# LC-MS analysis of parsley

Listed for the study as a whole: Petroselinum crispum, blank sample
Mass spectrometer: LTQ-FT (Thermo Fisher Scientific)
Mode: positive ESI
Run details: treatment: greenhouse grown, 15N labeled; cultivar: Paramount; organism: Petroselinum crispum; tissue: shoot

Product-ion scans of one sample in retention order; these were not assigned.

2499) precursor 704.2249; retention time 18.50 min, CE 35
++++ (60-100%):
287.070 / 365.008
+++ (25-60%):
218.999
++ (5-25%):
251.078 / 268.839 / 285.257 / 311.110 / 322.185 / 347.164 / 392.916 / 457.342 / 520.845 / 537.281 / 605.731 / 650.331
+ (0-5%):
275.260

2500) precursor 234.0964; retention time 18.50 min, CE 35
++++ (60-100%):
215.995
+++ (25-60%):
122.041 / 187.956 / 189.915 / 192.940 / 206.005
++ (5-25%):
104.895 / 143.098 / 145.131 / 148.986 / 173.938 / 177.054 / 191.877 / 198.186 / 210.970 / 217.097
+ (0-5%):
93.093 / 127.059 / 147.950 / 162.011 / 164.095 / 168.057 / 171.977 / 180.086 / 186.972 / 188.938 / 204.003 / 218.963

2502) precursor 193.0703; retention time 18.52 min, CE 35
++++ (60-100%):
146.857
+++ (25-60%):
156.947 / 175.008
++ (5-25%):
128.922 / 165.031
+ (0-5%):
87.043 / 95.050 / 117.034 / 118.863 / 122.848 / 132.855 / 135.092 / 137.071 / 138.955 / 149.001 / 151.019 / 162.955

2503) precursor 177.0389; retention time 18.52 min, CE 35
++++ (60-100%):
140.910
++ (5-25%):
94.939 / 129.014 / 158.895
+ (0-5%):
149.036

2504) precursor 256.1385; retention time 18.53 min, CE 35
++++ (60-100%):
238.213 / 239.114
+++ (25-60%):
130.066 / 212.019
++ (5-25%):
102.123 / 123.937 / 131.039 / 136.180 / 143.814 / 162.863 / 167.098 / 168.108 / 177.076 / 196.100 / 199.819 / 210.042 / 211.172 / 220.278 / 228.165 / 228.988 / 236.895
+ (0-5%):
108.890 / 170.214 / 182.127 / 184.137 / 218.877 / 221.216 / 227.180

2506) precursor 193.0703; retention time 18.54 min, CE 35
++++ (60-100%):
176.916
++ (5-25%):
132.982 / 147.014 / 147.952 / 163.087 / 163.965 / 165.064 / 173.042 / 175.940
+ (0-5%):
89.888 / 92.996 / 104.860 / 109.142 / 119.126 / 134.060 / 135.071 / 138.036 / 138.975 / 145.886 / 150.854 / 152.108 / 152.938 / 159.158 / 161.077 / 162.056 / 166.048 / 166.962 / 178.844

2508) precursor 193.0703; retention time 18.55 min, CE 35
++++ (60-100%):
146.845
+++ (25-60%):
156.905 / 174.925
++ (5-25%):
128.950 / 164.807
+ (0-5%):
86.904 / 94.958 / 119.029 / 132.997 / 134.972 / 139.016 / 148.999 / 150.995 / 161.016 / 163.038 / 184.113

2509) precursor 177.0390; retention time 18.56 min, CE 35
++++ (60-100%):
140.924
++ (5-25%):
129.013 / 158.841
+ (0-5%):
94.857 / 148.906

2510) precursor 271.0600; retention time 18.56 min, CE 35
++++ (60-100%):
203.031
+++ (25-60%):
230.014 / 253.039
++ (5-25%):
140.996 / 144.925 / 147.116 / 152.949 / 225.133 / 229.128 / 243.104 / 262.017
+ (0-5%):
111.050 / 118.936 / 152.083 / 158.172 / 162.962 / 176.933 / 183.167 / 193.076 / 197.112 / 209.205 / 211.036 / 227.071 / 235.001 / 241.042 / 242.188 / 244.089 / 253.995

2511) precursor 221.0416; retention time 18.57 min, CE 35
++++ (60-100%):
193.052 / 203.013
+++ (25-60%):
122.956 / 175.115
++ (5-25%):
90.928 / 104.964 / 119.006 / 120.977 / 122.041 / 132.997 / 137.090 / 165.024 / 176.996 / 179.158 / 200.171
+ (0-5%):
84.964 / 94.996 / 109.102 / 130.964 / 146.985 / 151.029 / 157.096 / 159.036 / 160.999 / 162.892 / 178.054 / 185.175 / 211.890

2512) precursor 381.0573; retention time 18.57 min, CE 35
++++ (60-100%):
200.999 / 219.017 / 362.866
+++ (25-60%):
131.034 / 290.898 / 319.042
++ (5-25%):
149.065 / 169.000 / 204.985 / 207.175 / 263.050 / 274.832 / 283.204 / 284.199 / 306.830 / 317.188 / 320.699 / 334.981 / 345.004
+ (0-5%):
114.974 / 182.023 / 187.087 / 246.907 / 267.201 / 276.985 / 337.103 / 346.973 / 350.962

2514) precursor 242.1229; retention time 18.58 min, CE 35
++++ (60-100%):
183.027 / 223.977
+++ (25-60%):
196.044 / 224.951
++ (5-25%):
83.874 / 153.090 / 154.117 / 177.050 / 184.911 / 197.027 / 197.884 / 200.930 / 206.213 / 206.979 / 214.183 / 221.001 / 231.080
+ (0-5%):
124.117 / 129.123 / 130.175 / 130.963 / 157.081 / 164.966 / 188.956 / 199.159 / 200.051 / 210.116 / 233.043

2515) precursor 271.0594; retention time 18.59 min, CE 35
++++ (60-100%):
203.019
+++ (25-60%):
253.008
++ (5-25%):
152.998 / 211.049 / 225.041 / 229.162 / 230.049 / 243.181
+ (0-5%):
120.876 / 126.889 / 134.995 / 145.055 / 146.988 / 150.962 / 161.120 / 162.961 / 174.913 / 177.089 / 181.054 / 188.997 / 197.237 / 199.082 / 215.007 / 227.093 / 235.093 / 240.922 / 254.251 / 261.089

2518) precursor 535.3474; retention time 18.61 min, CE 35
++++ (60-100%):
519.212
+++ (25-60%):
281.112
++ (5-25%):
266.982
+ (0-5%):
182.976 / 209.130 / 264.966 / 283.018 / 298.897 / 335.368 / 355.704 / 359.095 / 361.131 / 387.183 / 401.038 / 405.082 / 517.471

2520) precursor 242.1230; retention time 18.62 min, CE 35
++++ (60-100%):
224.004
+++ (25-60%):
182.926 / 196.060 / 197.113 / 225.006
++ (5-25%):
168.186 / 177.022 / 188.935 / 197.919 / 199.123 / 213.941 / 219.083
+ (0-5%):
82.004 / 84.910 / 87.965 / 95.034 / 98.927 / 109.094 / 123.089 / 128.092 / 133.967 / 164.180 / 173.182 / 178.969 / 194.134 / 200.771 / 206.995 / 212.110

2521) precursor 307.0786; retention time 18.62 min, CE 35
++++ (60-100%):
130.970
++ (5-25%):
261.039 / 289.171
+ (0-5%):
144.924 / 177.032 / 200.967 / 243.230 / 263.060 / 271.160

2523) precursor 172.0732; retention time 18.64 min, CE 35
++++ (60-100%):
154.013
+++ (25-60%):
130.987 / 144.065
++ (5-25%):
87.966 / 112.057 / 130.066 / 140.185 / 140.955 / 142.818
+ (0-5%):
127.887 / 137.980

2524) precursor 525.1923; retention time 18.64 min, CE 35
++++ (60-100%):
183.036
+++ (25-60%):
349.067
++ (5-25%):
165.006 / 395.068 / 436.657
+ (0-5%):
146.839 / 289.128 / 333.168 / 343.722 / 345.180 / 363.008 / 379.771 / 391.191 / 407.141 / 409.124 / 420.280 / 423.329 / 427.098 / 450.982 / 464.704

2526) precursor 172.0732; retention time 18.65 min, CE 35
++++ (60-100%):
153.904
++ (5-25%):
87.935 / 89.066 / 89.959 / 95.134 / 103.081 / 125.902 / 128.026 / 130.093 / 130.919 / 141.136 / 143.891 / 155.045
+ (0-5%):
125.092

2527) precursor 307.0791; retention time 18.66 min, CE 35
++++ (60-100%):
130.910
+++ (25-60%):
289.074
++ (5-25%):
145.065
+ (0-5%):
177.014 / 205.117 / 219.011 / 245.067 / 260.945 / 271.114 / 297.765

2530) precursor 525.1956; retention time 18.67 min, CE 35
++++ (60-100%):
183.078
++ (5-25%):
165.043 / 349.052 / 394.992 / 427.010
+ (0-5%):
345.143 / 361.111 / 376.662 / 387.127 / 391.146 / 396.315 / 446.726 / 507.067

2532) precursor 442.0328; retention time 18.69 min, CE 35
++++ (60-100%):
344.303
+++ (25-60%):
131.157 / 187.138 / 246.048 / 291.143 / 308.260 / 313.696 / 347.230 / 383.213 / 424.248
++ (5-25%):
158.959 / 174.870 / 177.158 / 216.014 / 221.029 / 231.152 / 279.227 / 350.054 / 395.414 / 401.117 / 406.883

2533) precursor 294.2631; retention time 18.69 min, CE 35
++++ (60-100%):
249.046
++ (5-25%):
275.999
+ (0-5%):
173.031 / 176.926 / 178.137 / 197.985 / 205.972 / 232.102 / 234.224 / 258.830 / 267.041 / 276.981

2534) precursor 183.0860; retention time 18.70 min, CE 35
++++ (60-100%):
166.051
++ (5-25%):
138.054 / 147.919
+ (0-5%):
129.976 / 137.008 / 142.017 / 142.872

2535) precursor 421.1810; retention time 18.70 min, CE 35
++++ (60-100%):
183.029
++ (5-25%):
137.038 / 164.945 / 402.963
+ (0-5%):
147.127 / 179.213 / 241.041 / 273.231 / 291.014 / 295.141 / 303.008 / 305.147 / 333.115 / 349.243 / 358.213 / 360.877 / 377.193 / 385.295

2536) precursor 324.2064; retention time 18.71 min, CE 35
++++ (60-100%):
268.137 / 269.204
++ (5-25%):
203.081 / 307.125
+ (0-5%):
122.969 / 126.950 / 131.020 / 156.990 / 163.063 / 185.074 / 194.959 / 212.044 / 213.134 / 229.092 / 234.966 / 279.047 / 289.112 / 297.166 / 310.111

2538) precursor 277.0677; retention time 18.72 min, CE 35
++++ (60-100%):
235.120
+++ (25-60%):
230.877
++ (5-25%):
259.111
+ (0-5%):
114.956 / 127.033 / 130.865 / 161.154 / 165.140 / 172.188 / 176.898 / 188.927 / 190.958 / 201.136 / 203.015 / 204.875 / 233.110 / 245.168 / 248.938 / 257.074 / 258.116

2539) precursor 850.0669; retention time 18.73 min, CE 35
++++ (60-100%):
673.653

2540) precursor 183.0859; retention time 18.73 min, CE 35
++++ (60-100%):
166.008
++ (5-25%):
138.034
+ (0-5%):
137.058 / 142.066 / 142.912 / 148.004

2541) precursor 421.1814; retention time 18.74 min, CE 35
++++ (60-100%):
183.063
++ (5-25%):
137.051 / 165.055 / 290.967
+ (0-5%):
146.956 / 241.243 / 360.974 / 361.999 / 376.906 / 402.912

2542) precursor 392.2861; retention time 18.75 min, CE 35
++++ (60-100%):
148.953
+++ (25-60%):
150.006 / 167.094 / 278.917
++ (5-25%):
167.967 / 260.902 / 267.318 / 280.137 / 301.847 / 327.938 / 329.376 / 333.001 / 347.256 / 361.057 / 374.295
+ (0-5%):
130.968 / 183.151 / 184.027 / 210.871 / 259.762 / 272.208 / 282.959 / 304.163 / 320.171 / 331.949 / 345.264 / 351.122 / 364.354

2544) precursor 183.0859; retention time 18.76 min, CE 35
++++ (60-100%):
164.976
++ (5-25%):
136.995 / 141.968 / 146.974
+ (0-5%):
68.961 / 99.034 / 110.947 / 128.987

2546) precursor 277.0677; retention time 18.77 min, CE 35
++++ (60-100%):
235.141
++ (5-25%):
230.897 / 259.005
+ (0-5%):
104.924 / 121.003 / 140.990 / 159.167 / 171.151 / 177.093 / 184.907 / 189.075 / 191.241 / 195.906 / 198.958 / 202.846 / 214.940 / 216.900 / 221.232 / 223.065 / 229.250 / 232.980 / 241.076 / 248.974

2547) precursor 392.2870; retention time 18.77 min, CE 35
++++ (60-100%):
148.904
+++ (25-60%):
150.006
++ (5-25%):
167.192 / 183.123 / 184.030 / 279.110 / 279.998
+ (0-5%):
167.980 / 229.025 / 230.097 / 259.076 / 263.099 / 287.310 / 289.939 / 302.123 / 302.808 / 304.175 / 305.985 / 317.862 / 328.283 / 329.982 / 332.052 / 333.395 / 346.014 / 347.245 / 348.079 / 349.091 / 356.021

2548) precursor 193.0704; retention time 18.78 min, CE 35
++++ (60-100%):
137.933
+++ (25-60%):
177.083
++ (5-25%):
147.079 / 167.090
+ (0-5%):
88.907 / 133.082 / 149.134 / 151.018 / 153.046 / 163.077 / 178.093 / 180.032

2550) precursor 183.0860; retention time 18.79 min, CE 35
++++ (60-100%):
164.978
++ (5-25%):
137.100 / 146.920
+ (0-5%):
69.000 / 98.962 / 110.928 / 128.882 / 141.929

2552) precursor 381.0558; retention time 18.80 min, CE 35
++++ (60-100%):
219.042 / 362.893
+++ (25-60%):
131.009 / 200.938 / 319.107
++ (5-25%):
164.937 / 274.912 / 291.098 / 320.864 / 335.121 / 336.169 / 337.136 / 344.932 / 351.184 / 365.178 / 366.070
+ (0-5%):
173.195 / 197.115 / 233.173 / 253.139 / 257.133 / 261.233 / 267.161 / 305.351 / 307.045 / 323.404 / 339.111 / 350.103

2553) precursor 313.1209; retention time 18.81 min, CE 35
++++ (60-100%):
183.006 / 271.864
+++ (25-60%):
295.070
++ (5-25%):
131.002 / 164.930 / 266.792
+ (0-5%):
132.119 / 147.063 / 151.111 / 189.210 / 191.115 / 217.066 / 236.963 / 243.033 / 248.172 / 251.209 / 254.060 / 277.227 / 284.750 / 293.977 / 295.931 / 297.070

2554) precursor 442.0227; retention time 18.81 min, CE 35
++++ (60-100%):
376.969 / 395.971 / 423.287 / 424.360
+++ (25-60%):
233.133 / 283.263 / 312.204 / 320.081 / 343.774 / 398.020 / 405.856 / 407.045
++ (5-25%):
238.925 / 269.155 / 313.099 / 320.934 / 378.157 / 382.949 / 387.787 / 432.672

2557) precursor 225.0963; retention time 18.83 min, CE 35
++++ (60-100%):
207.000
+++ (25-60%):
209.002
++ (5-25%):
104.882 / 179.065 / 180.919 / 182.975 / 183.943 / 189.091 / 197.064
+ (0-5%):
81.001 / 95.105 / 98.994 / 115.037 / 122.994 / 125.056 / 130.962 / 140.937 / 143.005 / 147.069 / 149.094 / 161.109 / 162.900 / 165.077 / 166.972 / 169.109 / 176.921 / 208.079 / 210.974

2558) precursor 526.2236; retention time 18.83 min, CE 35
++++ (60-100%):
182.976 / 184.098
+++ (25-60%):
165.916 / 365.012
++ (5-25%):
165.055 / 396.089 / 490.075 / 494.283
+ (0-5%):
345.737 / 349.088 / 357.776 / 361.120 / 391.996 / 482.275

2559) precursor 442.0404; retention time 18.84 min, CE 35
++++ (60-100%):
283.200 / 423.669
+++ (25-60%):
265.982 / 289.310 / 338.884 / 363.918 / 366.331 / 381.889 / 386.022
++ (5-25%):
197.020 / 247.091 / 269.286 / 293.182 / 383.134 / 406.032

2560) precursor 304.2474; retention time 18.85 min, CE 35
++++ (60-100%):
286.785
+++ (25-60%):
286.026
++ (5-25%):
141.020 / 185.937 / 198.048 / 203.171 / 226.968 / 262.938 / 276.185 / 295.318
+ (0-5%):
131.025 / 142.172 / 165.117 / 166.158 / 176.902 / 177.983 / 200.129 / 201.985 / 218.839 / 228.109 / 232.112 / 242.142 / 243.803 / 244.947 / 257.734 / 260.203 / 260.930 / 267.964

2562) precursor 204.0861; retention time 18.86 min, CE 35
++++ (60-100%):
59.976 / 145.039
+++ (25-60%):
113.978 / 126.005 / 168.041 / 186.048 / 186.943
++ (5-25%):
84.918 / 96.013 / 116.942 / 127.007 / 138.005 / 143.937 / 155.956 / 161.992 / 163.026 / 180.930
+ (0-5%):
82.906 / 83.946 / 97.052 / 108.918 / 110.116 / 133.127 / 147.085 / 149.991 / 173.986 / 175.968 / 195.045

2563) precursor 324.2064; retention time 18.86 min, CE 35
++++ (60-100%):
268.130
+ (0-5%):
212.038

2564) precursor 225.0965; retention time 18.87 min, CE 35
++++ (60-100%):
207.028
+++ (25-60%):
209.030
++ (5-25%):
104.988 / 126.994 / 147.082 / 150.970 / 160.953 / 165.046 / 178.963 / 183.857 / 188.876 / 197.082 / 208.066
+ (0-5%):
98.887 / 100.019 / 109.126 / 114.977 / 141.012 / 149.085 / 155.117 / 162.970 / 169.026 / 177.035 / 181.102 / 182.935 / 190.797 / 203.922 / 211.070

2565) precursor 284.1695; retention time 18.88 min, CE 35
++++ (60-100%):
249.075
+++ (25-60%):
104.960 / 196.049 / 230.854 / 266.227 / 270.095
++ (5-25%):
94.921 / 109.093 / 127.006 / 132.053 / 145.126 / 167.078 / 177.108 / 237.924 / 238.988 / 242.173 / 247.129 / 267.013
+ (0-5%):
86.942 / 96.949 / 121.082 / 133.101 / 142.998 / 150.070 / 152.888 / 165.216 / 224.153 / 239.903

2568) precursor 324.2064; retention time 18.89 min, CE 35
++++ (60-100%):
268.187
+ (0-5%):
212.092

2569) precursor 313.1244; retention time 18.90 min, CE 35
++++ (60-100%):
182.983
+++ (25-60%):
271.947
++ (5-25%):
130.992 / 165.050 / 295.203
+ (0-5%):
147.151 / 151.139 / 222.902 / 250.908 / 253.058 / 267.007 / 271.170 / 277.278 / 296.228

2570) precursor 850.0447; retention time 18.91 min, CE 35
++++ (60-100%):
667.613

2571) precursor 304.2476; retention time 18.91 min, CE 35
++++ (60-100%):
262.939
+++ (25-60%):
215.968 / 258.021 / 287.050
++ (5-25%):
130.853 / 141.062 / 177.993 / 198.988 / 210.977 / 212.880 / 213.899 / 222.907 / 241.295 / 244.101 / 245.050 / 259.066 / 260.298 / 261.231 / 268.046 / 275.989 / 280.840 / 295.101
+ (0-5%):
139.121 / 200.030 / 201.129 / 207.917 / 234.058 / 243.052
